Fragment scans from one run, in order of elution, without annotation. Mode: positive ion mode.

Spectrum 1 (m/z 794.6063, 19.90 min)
mass: [184.0060, 184.9738, 611.4286, 734.7286, 735.4504]
RelativeIntensity: [100, 3, 13, 5, 52]

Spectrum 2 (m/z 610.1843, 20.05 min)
mass: [147.0659, 149.0451, 221.0848, 225.0431, 239.0952, 266.9995, 281.0514, 285.0099, 299.0621, 326.9663, 344.9771, 355.0704, 400.9853, 415.0372, 418.9963]
RelativeIntensity: [9, 15, 37, 2, 8, 22, 27, 21, 12, 5, 3, 100, 19, 10, 3]

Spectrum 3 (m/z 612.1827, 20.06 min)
mass: [147.0658, 149.0450, 221.0846, 222.0847, 223.0812, 239.0952, 266.9992, 267.9995, 268.9963, 281.0513, 282.0515, 283.0486, 285.0097, 287.0067, 299.0619, 355.0703, 356.0709, 357.0680, 400.9847, 401.9850, 402.9829, 417.0349]
RelativeIntensity: [13, 16, 43, 13, 15, 9, 18, 7, 11, 25, 11, 16, 16, 11, 9, 70, 51, 100, 8, 9, 20, 14]

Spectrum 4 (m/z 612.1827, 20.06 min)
mass: [221.0620, 222.0661, 223.0979, 266.9887, 281.0435, 282.0843, 283.0679, 355.0900, 356.0823, 357.0616, 371.0911, 372.1079, 373.0939, 578.0549, 579.1691, 595.1030]
RelativeIntensity: [5, 2, 2, 2, 6, 3, 4, 78, 66, 100, 4, 3, 5, 2, 8, 3]

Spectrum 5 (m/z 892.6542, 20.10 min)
mass: [464.2708, 490.2795, 491.4167, 611.4427, 612.5671, 832.6037, 833.4551, 834.5014, 874.7413]
RelativeIntensity: [4, 28, 2, 12, 4, 3, 40, 100, 4]

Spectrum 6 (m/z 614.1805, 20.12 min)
mass: [147.0661, 149.0451, 151.0419, 221.0848, 222.0847, 223.0811, 268.9968, 281.0512, 282.0512, 283.0485, 287.0071, 301.0590, 355.0702, 356.0710, 357.0682, 358.0684, 359.0659, 402.9832, 403.9828, 404.9812, 417.0358, 419.0333]
RelativeIntensity: [9, 15, 9, 24, 15, 26, 16, 11, 9, 22, 14, 12, 22, 27, 100, 45, 60, 12, 9, 14, 8, 9]

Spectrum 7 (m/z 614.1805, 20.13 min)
mass: [221.0483, 223.0272, 268.9284, 281.0541, 283.0115, 285.0291, 354.9954, 356.0276, 357.0196, 358.0017, 359.0073, 371.9660, 373.0662, 374.0190, 375.0225, 581.0407, 596.9927]
RelativeIntensity: [4, 4, 3, 3, 7, 3, 20, 29, 100, 52, 65, 2, 6, 3, 4, 9, 5]

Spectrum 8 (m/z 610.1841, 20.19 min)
mass: [147.0658, 149.0450, 221.0846, 239.0952, 266.9993, 281.0512, 285.0097, 299.0620, 326.9664, 344.9766, 355.0702, 400.9851, 415.0370, 418.9956, 489.0558]
RelativeIntensity: [8, 12, 34, 6, 17, 22, 16, 11, 4, 3, 100, 17, 10, 3, 2]

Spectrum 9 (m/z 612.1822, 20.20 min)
mass: [147.0657, 149.0450, 221.0845, 222.0849, 223.0811, 239.0948, 266.9991, 267.9997, 268.9963, 281.0511, 282.0513, 283.0485, 285.0098, 287.0069, 299.0620, 355.0702, 356.0707, 357.0679, 400.9846, 401.9855, 402.9826, 417.0351]
RelativeIntensity: [13, 21, 43, 12, 15, 9, 16, 7, 12, 23, 11, 16, 16, 12, 10, 72, 49, 100, 8, 8, 21, 14]

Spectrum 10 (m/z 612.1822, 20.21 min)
mass: [220.9876, 222.9769, 266.9327, 280.9458, 281.9761, 282.9712, 354.9855, 356.0098, 356.9881, 370.9867, 371.9896, 372.9929, 579.0087, 594.9553]
RelativeIntensity: [5, 2, 2, 4, 2, 4, 62, 39, 100, 3, 3, 5, 7, 4]

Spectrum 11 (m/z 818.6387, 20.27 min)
mass: [183.9858, 478.3057, 479.2152, 504.2858, 506.3094, 526.3154, 653.5238, 676.0529, 677.1061, 689.6364, 758.3967, 759.4846, 760.4722, 800.3626]
RelativeIntensity: [21, 3, 2, 2, 6, 2, 4, 4, 3, 14, 3, 15, 100, 3]

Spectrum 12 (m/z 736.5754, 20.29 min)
mass: [184.0141, 185.0378, 186.0479]
RelativeIntensity: [100, 28, 10]

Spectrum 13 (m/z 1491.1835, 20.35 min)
mass: [713.4801, 731.4783, 745.5217, 760.4490, 774.4509, 942.9091, 943.5507]
RelativeIntensity: [3, 61, 4, 88, 10, 8, 100]

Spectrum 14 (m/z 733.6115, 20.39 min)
mass: [124.9998, 184.0734, 185.0770, 186.0778]
RelativeIntensity: [2, 100, 27, 10]

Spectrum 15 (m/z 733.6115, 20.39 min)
mass: [183.9789, 184.9911, 186.0158, 715.4856]
RelativeIntensity: [100, 26, 11, 18]

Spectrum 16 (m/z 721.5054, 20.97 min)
mass: [185.0533, 195.0799, 263.1422, 281.2718, 403.4401, 567.6217, 575.7861, 578.4920, 579.5574, 580.5464, 596.4429, 597.5160, 603.5141, 608.5987, 633.9109, 644.3865, 663.5693, 675.9146, 682.4689, 686.6257, 703.4310, 704.3535]
RelativeIntensity: [20, 21, 39, 19, 22, 18, 29, 34, 27, 72, 54, 100, 31, 19, 21, 31, 71, 30, 25, 22, 99, 58]

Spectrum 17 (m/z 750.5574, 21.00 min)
mass: [95.0853, 109.1007, 146.9819, 147.9854, 184.0732, 387.2927, 439.2001, 495.2658, 551.3291, 603.5359, 604.5383, 607.3916, 625.5167, 626.5206, 663.4521]
RelativeIntensity: [3, 3, 86, 2, 8, 3, 4, 66, 100, 10, 21, 58, 12, 25, 10]

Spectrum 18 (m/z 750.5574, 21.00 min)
mass: [364.1289, 392.2535, 603.4417, 607.2441, 625.4200, 626.4197, 663.2711, 663.9120]
RelativeIntensity: [2, 2, 3, 12, 66, 58, 100, 2]

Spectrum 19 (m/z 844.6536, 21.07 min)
mass: [183.9340, 385.2614, 502.3865, 526.1843, 550.3335, 659.5805, 686.3230, 703.5514, 785.4294, 786.5959, 808.6125, 812.3717, 826.4558]
RelativeIntensity: [10, 4, 3, 7, 2, 4, 3, 2, 28, 100, 2, 14, 6]

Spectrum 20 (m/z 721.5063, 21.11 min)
mass: [102.1041, 103.0655, 142.9891, 184.0734, 185.0770, 186.0778, 252.0259, 319.1949, 320.2012, 323.2296, 404.8447, 485.4377, 502.3296, 506.3628, 595.9958]
RelativeIntensity: [4, 4, 4, 100, 20, 18, 5, 28, 5, 5, 4, 4, 6, 13, 4]

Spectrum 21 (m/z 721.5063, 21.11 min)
mass: [181.1237, 184.0907, 185.0794, 185.9622, 319.0628, 441.1678, 478.3778, 482.3943, 502.3947, 503.2377, 506.2762, 507.2159, 508.2822, 596.5184, 597.5527, 655.4165, 656.3792, 663.4366, 702.6056, 703.5388, 704.5460, 721.5100]
RelativeIntensity: [7, 73, 15, 18, 10, 12, 9, 5, 19, 13, 100, 39, 5, 8, 17, 19, 14, 30, 11, 13, 14, 39]

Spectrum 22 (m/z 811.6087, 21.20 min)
mass: [184.0498, 185.0179, 627.5903, 750.4915, 751.5156, 752.4838, 792.6887, 793.6448]
RelativeIntensity: [100, 11, 4, 4, 25, 5, 4, 5]

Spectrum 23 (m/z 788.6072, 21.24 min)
mass: [184.0259, 185.0185, 186.0922]
RelativeIntensity: [100, 20, 4]

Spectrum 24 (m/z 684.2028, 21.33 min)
mass: [147.0659, 149.0451, 207.0327, 221.0848, 223.0638, 225.0433, 239.0953, 266.9994, 281.0514, 285.0098, 295.1035, 299.0621, 324.9866, 341.0182, 355.0705, 359.0287, 400.9853, 415.0371, 418.9954, 429.0891, 475.0036, 489.0567]
RelativeIntensity: [12, 18, 14, 41, 5, 18, 8, 11, 18, 11, 3, 8, 3, 100, 57, 44, 16, 3, 2, 35, 6, 2]

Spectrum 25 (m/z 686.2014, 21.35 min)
mass: [147.0658, 149.0451, 207.0327, 221.0847, 222.0848, 223.0798, 225.0436, 281.0512, 285.0095, 341.0179, 342.0184, 343.0159, 355.0703, 356.0711, 357.0678, 359.0287, 360.0291, 361.0265, 402.9827, 429.0890, 430.0894, 431.0875]
RelativeIntensity: [23, 37, 22, 65, 17, 18, 26, 22, 15, 100, 60, 98, 51, 32, 58, 43, 25, 44, 20, 22, 19, 42]

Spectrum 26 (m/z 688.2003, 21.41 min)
mass: [147.0660, 149.0452, 221.0848, 222.0847, 223.0810, 225.0439, 341.0178, 342.0184, 343.0156, 344.0160, 345.0139, 355.0709, 356.0714, 357.0682, 358.0684, 359.0601, 360.0292, 361.0265, 362.0267, 431.0872, 432.0872, 433.0857]
RelativeIntensity: [17, 25, 34, 22, 32, 18, 35, 39, 100, 42, 42, 18, 21, 53, 24, 23, 19, 43, 20, 27, 17, 24]

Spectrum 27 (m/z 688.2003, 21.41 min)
mass: [221.0421, 222.0621, 341.0448, 342.0082, 342.9668, 344.0799, 344.9932, 355.0294, 356.0520, 357.0399, 358.0690, 359.0529, 429.0266, 430.1019, 431.0663, 432.0510, 433.0320, 447.1433, 448.2128, 449.1010, 655.0265, 671.1279]
RelativeIntensity: [2, 2, 5, 6, 19, 8, 8, 8, 7, 22, 9, 11, 17, 27, 100, 60, 89, 3, 2, 2, 2, 3]

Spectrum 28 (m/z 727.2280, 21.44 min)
mass: [187.1863, 211.0928, 289.2635, 336.1825, 340.2659, 359.2830, 364.1225, 390.2726, 449.2174, 516.6953, 544.6718, 552.5209, 571.7577, 576.4618, 625.5228, 656.6637, 667.4356, 668.5247, 669.4736, 693.5383, 709.4946, 710.4268]
RelativeIntensity: [13, 16, 26, 23, 14, 14, 100, 22, 20, 16, 11, 14, 20, 17, 10, 12, 89, 30, 26, 12, 81, 39]

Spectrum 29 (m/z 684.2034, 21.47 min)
mass: [147.0658, 149.0450, 207.0326, 221.0846, 223.0636, 225.0432, 239.0951, 266.9994, 281.0512, 285.0096, 295.1037, 299.0621, 324.9862, 341.0181, 355.0703, 359.0286, 400.9849, 415.0364, 418.9951, 429.0888, 475.0034, 489.0558]
RelativeIntensity: [12, 19, 13, 40, 6, 18, 8, 12, 18, 10, 3, 7, 3, 100, 55, 43, 14, 3, 3, 33, 6, 2]

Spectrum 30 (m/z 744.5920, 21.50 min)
mass: [184.0017, 504.3162, 603.5068, 683.4883, 684.4859, 685.4978]
RelativeIntensity: [100, 8, 94, 2, 21, 9]

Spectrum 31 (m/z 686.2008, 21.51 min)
mass: [147.0658, 149.0450, 207.0327, 221.0847, 222.0848, 223.0802, 225.0437, 281.0513, 283.0480, 341.0180, 342.0183, 343.0157, 355.0702, 356.0707, 357.0681, 359.0284, 360.0284, 361.0264, 402.9828, 429.0878, 430.0899, 431.0874]
RelativeIntensity: [22, 40, 20, 59, 18, 19, 28, 22, 15, 99, 51, 100, 53, 30, 56, 44, 22, 46, 18, 21, 17, 46]

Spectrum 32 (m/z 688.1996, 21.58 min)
mass: [147.0658, 149.0447, 221.0845, 222.0846, 223.0810, 225.0436, 227.0379, 341.0184, 342.0185, 343.0155, 344.0154, 345.0140, 356.0720, 357.0681, 358.0679, 359.0597, 361.0259, 362.0280, 363.0237, 402.9811, 431.0876, 433.0839]
RelativeIntensity: [15, 27, 37, 17, 29, 20, 13, 25, 33, 100, 33, 40, 13, 44, 18, 18, 40, 15, 20, 15, 19, 16]

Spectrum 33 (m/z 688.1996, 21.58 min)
mass: [269.0490, 283.0319, 340.9798, 341.8951, 342.9477, 343.9129, 344.9921, 354.9845, 355.9376, 356.9901, 358.0023, 358.9646, 360.9503, 429.0405, 429.9881, 431.0647, 432.0030, 432.9819, 447.0388, 449.0634, 669.5954, 671.3427]
RelativeIntensity: [3, 4, 4, 8, 17, 8, 7, 6, 6, 23, 11, 9, 3, 17, 21, 93, 54, 100, 3, 3, 4, 7]

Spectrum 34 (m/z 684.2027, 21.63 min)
mass: [147.0658, 149.0451, 207.0326, 221.0847, 223.0639, 225.0434, 239.0950, 266.2841, 266.9994, 281.0513, 285.0097, 299.0622, 324.9862, 341.0182, 355.0704, 359.0287, 400.9853, 415.0388, 418.9954, 429.0891, 475.0045]
RelativeIntensity: [14, 20, 14, 38, 5, 18, 6, 2, 11, 19, 13, 8, 3, 100, 49, 43, 15, 2, 3, 22, 6]

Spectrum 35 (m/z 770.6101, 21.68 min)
mass: [184.0041, 502.2644, 629.4747, 709.6122, 710.4655, 711.4515]
RelativeIntensity: [95, 9, 100, 2, 18, 7]

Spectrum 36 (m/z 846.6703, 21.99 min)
mass: [184.0164, 504.3184, 703.8529, 787.3895, 788.5906, 803.5226, 807.6921, 814.5297, 816.3280, 817.1127, 828.9245]
RelativeIntensity: [14, 3, 4, 21, 100, 2, 4, 3, 9, 4, 5]

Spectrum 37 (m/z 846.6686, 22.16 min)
mass: [184.0254, 787.4680, 788.5121, 816.2303, 817.1137, 828.6674, 833.4952, 837.0980]
RelativeIntensity: [2, 24, 100, 14, 2, 4, 4, 7]

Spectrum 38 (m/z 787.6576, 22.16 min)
mass: [184.0276, 185.0224, 186.0612, 768.9111, 769.6671]
RelativeIntensity: [100, 22, 7, 3, 14]

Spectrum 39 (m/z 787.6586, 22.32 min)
mass: [184.0303, 185.0221, 186.0248, 768.6798, 769.6091]
RelativeIntensity: [100, 21, 6, 5, 15]

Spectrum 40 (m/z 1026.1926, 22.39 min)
mass: [147.0658, 149.0450, 207.0329, 221.0845, 225.0430, 239.0945, 281.0513, 285.0115, 299.0605, 326.9641, 341.0186, 400.9848, 460.9515, 474.9994, 534.9707, 594.9365, 608.9905, 654.9038, 668.9567, 728.9234, 742.9735, 816.9999]
RelativeIntensity: [37, 52, 10, 52, 13, 11, 21, 6, 8, 9, 17, 29, 31, 8, 34, 49, 15, 31, 16, 100, 27, 6]

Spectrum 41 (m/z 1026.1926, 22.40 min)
mass: [816.8884, 830.8705, 904.9359, 918.9016, 992.9662, 993.6722, 1008.9423]
RelativeIntensity: [4, 4, 39, 2, 100, 3, 13]

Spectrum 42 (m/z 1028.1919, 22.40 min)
mass: [818.9058, 832.9673, 905.1019, 906.0203, 906.9310, 921.0860, 994.9068, 1010.0770, 1010.9812]
RelativeIntensity: [3, 2, 2, 4, 31, 2, 100, 3, 13]

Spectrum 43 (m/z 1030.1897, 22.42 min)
mass: [834.9492, 907.0484, 908.1518, 909.0285, 996.9526, 997.7526, 1013.0372]
RelativeIntensity: [2, 4, 7, 26, 100, 2, 12]

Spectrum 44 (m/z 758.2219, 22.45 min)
mass: [147.0660, 149.0452, 167.0557, 184.0738, 207.0328, 221.0849, 223.0642, 225.0435, 239.0954, 266.9997, 281.0515, 285.0100, 299.0623, 326.9665, 341.0186, 344.9770, 355.0707, 359.0290, 400.9854, 415.0374, 429.0894, 475.0040]
RelativeIntensity: [28, 43, 3, 16, 15, 44, 3, 19, 8, 9, 100, 8, 43, 15, 73, 11, 35, 31, 5, 43, 12, 6]

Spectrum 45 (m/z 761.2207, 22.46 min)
mass: [147.0658, 149.0450, 184.0735, 221.0847, 222.0851, 281.0511, 282.0516, 283.0485, 299.0619, 300.0619, 341.0179, 342.0180, 343.0156, 344.0157, 355.0699, 356.0706, 357.0681, 415.0363, 416.0373, 417.0352, 418.0348, 431.0873]
RelativeIntensity: [9, 11, 100, 11, 6, 20, 16, 14, 8, 6, 9, 12, 12, 6, 7, 7, 7, 5, 7, 10, 8, 5]

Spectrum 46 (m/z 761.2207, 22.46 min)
mass: [183.9973, 280.9820, 282.0068, 283.0229, 283.9931, 298.9009, 299.8560, 300.9156, 341.0383, 341.9733, 342.9479, 355.0772, 356.0977, 357.0994, 429.0398, 430.0393, 431.0249, 432.0846, 503.0406, 504.0772, 505.0484, 506.0007]
RelativeIntensity: [98, 100, 78, 76, 24, 13, 12, 10, 16, 15, 16, 13, 12, 15, 28, 42, 56, 38, 34, 56, 94, 94]

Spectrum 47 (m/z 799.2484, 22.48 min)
mass: [184.0236, 185.0100, 198.1093, 657.5579, 658.6956, 739.5308, 740.5248, 755.4825, 770.0233, 780.6945, 781.7357]
RelativeIntensity: [100, 3, 5, 17, 3, 10, 16, 2, 2, 5, 10]

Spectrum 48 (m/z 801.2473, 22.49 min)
mass: [183.9738, 185.0520, 486.7185, 659.5435, 676.6698, 677.5944, 712.8239, 715.4411, 727.6251, 729.6377, 736.8627, 738.1232, 741.5648, 742.6504, 757.9108, 758.7292, 765.0662, 767.0613, 770.4507, 771.1364, 782.6647, 783.6149]
RelativeIntensity: [100, 9, 4, 7, 43, 18, 3, 4, 4, 4, 3, 3, 28, 5, 6, 6, 3, 4, 3, 5, 14, 18]

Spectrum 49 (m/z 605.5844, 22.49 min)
mass: [299.2566, 300.2338, 345.3440, 346.3313, 569.7266, 570.5363, 586.5364, 588.4715]
RelativeIntensity: [84, 4, 4, 80, 7, 96, 3, 100]

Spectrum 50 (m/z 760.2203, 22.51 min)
mass: [147.0658, 149.0449, 184.0734, 207.0327, 221.0846, 225.0434, 281.0511, 282.0517, 283.0484, 299.0619, 301.0592, 341.0178, 342.0179, 343.0156, 355.0703, 356.0709, 357.0680, 359.0282, 361.0268, 415.0370, 416.0370, 417.0353]
RelativeIntensity: [37, 61, 46, 16, 59, 21, 100, 40, 49, 43, 20, 58, 32, 45, 31, 17, 24, 23, 22, 27, 17, 35]

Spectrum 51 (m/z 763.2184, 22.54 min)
mass: [124.9996, 147.0657, 149.0450, 151.0420, 184.0735, 185.0771, 221.0846, 223.0811, 281.0515, 282.0516, 283.0485, 284.0496, 299.0626, 301.0589, 342.0189, 343.0156, 344.0152, 345.0134, 357.0686, 358.0685, 417.0351, 418.0352]
RelativeIntensity: [3, 4, 6, 3, 100, 12, 5, 4, 6, 6, 9, 5, 3, 5, 4, 6, 6, 3, 3, 3, 4, 5]

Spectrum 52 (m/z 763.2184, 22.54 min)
mass: [183.9827, 185.0159, 280.9848, 281.9798, 282.9929, 284.0020, 285.0624, 342.9318, 357.0793, 430.0457, 431.0898, 432.0335, 432.9876, 434.0494, 504.1886, 505.0861, 506.0342, 507.0178, 508.0112, 638.5022, 744.6482, 763.2085]
RelativeIntensity: [100, 15, 22, 26, 45, 28, 12, 10, 8, 7, 20, 24, 15, 12, 9, 24, 44, 30, 33, 14, 8, 14]

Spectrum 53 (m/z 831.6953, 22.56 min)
mass: [183.9845, 446.2661, 802.2003, 813.5703]
RelativeIntensity: [100, 2, 4, 14]

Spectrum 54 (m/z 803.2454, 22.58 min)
mass: [184.0011, 185.0587, 185.9904, 186.9336, 414.2553, 661.5412, 662.5759, 679.6002, 742.6608, 743.6705, 744.6283, 745.5336, 759.5402, 760.5695, 773.4314, 774.3505, 781.2350, 782.0521, 784.5859, 785.6077, 786.4789, 793.6542]
RelativeIntensity: [100, 17, 10, 4, 4, 7, 4, 10, 4, 12, 4, 2, 59, 18, 7, 6, 4, 2, 25, 15, 4, 3]

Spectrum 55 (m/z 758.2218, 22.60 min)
mass: [147.0658, 149.0450, 184.0735, 207.0325, 221.0846, 223.0634, 225.0431, 239.0949, 266.9992, 281.0511, 285.0096, 299.0619, 326.9660, 341.0179, 344.9767, 355.0702, 359.0285, 400.9853, 415.0367, 429.0891, 475.0036, 503.1075]
RelativeIntensity: [27, 42, 11, 15, 44, 3, 18, 9, 8, 100, 7, 41, 13, 74, 9, 39, 30, 5, 46, 16, 6, 4]

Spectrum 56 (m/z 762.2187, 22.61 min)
mass: [183.9882, 185.0520, 281.0327, 281.9952, 282.9941, 283.9937, 284.9953, 342.9751, 357.0319, 429.0206, 430.0455, 431.0356, 432.0060, 432.9905, 503.0759, 504.0794, 505.0778, 506.0618, 507.0906, 638.5245, 743.6035, 744.8711]
RelativeIntensity: [100, 5, 23, 17, 30, 10, 7, 5, 5, 5, 8, 18, 12, 11, 5, 9, 27, 19, 27, 30, 4, 6]

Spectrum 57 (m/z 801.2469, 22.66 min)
mass: [183.9687, 184.9643, 782.5784, 783.6272]
RelativeIntensity: [100, 15, 21, 4]

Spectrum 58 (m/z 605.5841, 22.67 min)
mass: [264.2441, 265.3287, 299.2148, 300.2762, 345.2396, 346.3073, 419.7442, 545.4913, 549.3245, 569.7153, 570.5210, 573.4966, 574.7745, 575.6403, 586.6180, 587.5851, 588.5250]
RelativeIntensity: [16, 10, 86, 3, 5, 74, 3, 4, 2, 9, 96, 3, 4, 4, 14, 48, 100]

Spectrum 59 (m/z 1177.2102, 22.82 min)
mass: [398.3237, 646.6663, 792.2742, 802.7712, 819.5298, 836.5381, 858.6093, 871.2899, 922.6583, 952.7899, 958.0092, 998.9191, 1054.9452, 1089.6825, 1115.9763, 1118.7977, 1119.7528, 1137.5477, 1145.6306, 1159.8540, 1160.7882, 1161.4933]
RelativeIntensity: [13, 9, 11, 8, 8, 10, 8, 18, 14, 14, 11, 14, 8, 11, 9, 19, 13, 8, 10, 100, 61, 16]

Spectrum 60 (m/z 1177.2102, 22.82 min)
mass: [283.2204, 562.4794, 798.9839, 810.5066, 811.1277, 822.5632, 840.8289, 988.7604, 1040.3025, 1044.6238, 1089.4803, 1095.7238, 1114.3633, 1115.9287, 1116.8768, 1118.6809, 1134.6746, 1138.2690, 1142.4491, 1146.7058, 1158.7229, 1159.7085]
RelativeIntensity: [16, 15, 10, 10, 10, 12, 13, 17, 27, 10, 18, 14, 24, 21, 27, 77, 10, 12, 22, 14, 100, 91]

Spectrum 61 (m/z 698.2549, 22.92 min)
mass: [147.0661, 149.0453, 167.0559, 207.0329, 209.0119, 221.0850, 225.0435, 239.0954, 281.0516, 295.1036, 299.0623, 341.0191, 355.0708, 369.1228]
RelativeIntensity: [24, 35, 3, 34, 4, 100, 45, 19, 47, 25, 18, 3, 8, 10]

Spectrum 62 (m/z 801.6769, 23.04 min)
mass: [184.0130, 184.9985, 185.9719, 782.6387, 783.7120]
RelativeIntensity: [100, 12, 2, 12, 9]

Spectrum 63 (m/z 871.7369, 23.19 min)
mass: [268.0912, 414.2212, 580.2721, 687.3568, 688.3636, 689.5272, 702.5805, 720.0895, 749.5422, 752.6303, 773.7882, 774.5749, 794.7023, 809.6261, 812.4456, 813.6049, 825.7812, 839.8720, 852.5941, 853.6716, 854.6974, 871.7260]
RelativeIntensity: [11, 8, 6, 6, 45, 14, 6, 6, 9, 14, 7, 10, 8, 10, 93, 94, 7, 20, 13, 44, 33, 100]

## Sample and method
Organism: Homo sapiens
MS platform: LTQ Velos ETD
Study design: Plasma lipidomics (LC-MS/MS) of people in a rare undiagnosed disease network, their relatives and a reference population without known metabolic disease. The design supports comparing patient and family samples against reference individuals, with blanks and NIST plasma QCs monitoring data quality.
Material: blood plasma
Method: LC-MS/MS lipidomics positive mode
Clinical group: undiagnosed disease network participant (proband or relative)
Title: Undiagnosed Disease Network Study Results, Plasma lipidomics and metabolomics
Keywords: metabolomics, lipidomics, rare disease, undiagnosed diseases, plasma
